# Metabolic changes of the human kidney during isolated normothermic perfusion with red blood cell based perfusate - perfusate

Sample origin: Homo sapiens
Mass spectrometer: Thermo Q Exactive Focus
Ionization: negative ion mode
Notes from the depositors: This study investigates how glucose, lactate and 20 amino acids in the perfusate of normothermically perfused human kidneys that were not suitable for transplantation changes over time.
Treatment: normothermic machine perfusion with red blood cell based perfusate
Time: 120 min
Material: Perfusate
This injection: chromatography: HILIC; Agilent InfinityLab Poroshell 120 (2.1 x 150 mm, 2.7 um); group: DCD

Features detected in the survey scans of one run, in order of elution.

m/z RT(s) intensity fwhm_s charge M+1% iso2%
174.108 955 3.4e4 19 - - -
78.958 955 1.7e5 16 - - -
119.070 955 5.2e4 18 - - -
159.077 955 3.1e4 1 - - -
174.897 955 1.0e5 3 - - -
115.007 957 2.1e5 63 - - -
96.977 958 9.1e4 16 - - -
185.140 958 8.0e4 22 - - -
175.019 959 1.7e5 12 - - -
119.069 960 5.4e4 9 - - -
140.120 960 5.5e4 22 - - -
183.130 962 1.6e5 23 - - -
140.986 962 7.2e4 8 - - -
174.896 963 1.6e5 9 - - -
78.958 963 1.5e5 9 - - -
228.009 964 3.2e4 6 - - -
175.017 965 1.6e5 7 - - -
78.958 966 1.6e5 10 - - -
143.071 966 7.0e4 395 - - -
136.991 966 6.2e4 173 - - -
174.893 967 1.6e5 2 - - -
125.900 970 3.6e4 22 - - -
76.970 971 5.9e4 10 - - -
119.000 971 5.4e4 17 - - -
174.892 971 8.2e4 3 - - -
78.958 972 1.5e5 5 - - -
92.034 973 2.8e5 261 - - -
76.970 973 7.1e4 4 - - -
119.001 973 3.1e4 5 - - -
140.986 975 8.2e4 21 - - -
146.101 976 1.1e5 23 - - -
118.999 976 5.5e4 14 - - -
175.016 977 1.1e5 2 - - -
360.958 978 7.4e4 278 - - -
175.018 978 1.6e5 12 - - -
76.970 979 5.9e4 3 - - -
174.894 979 1.6e5 2 - - -
78.958 981 1.4e5 3 - - -
136.991 981 5.9e4 45 - - -
96.977 982 9.2e4 45 - - -
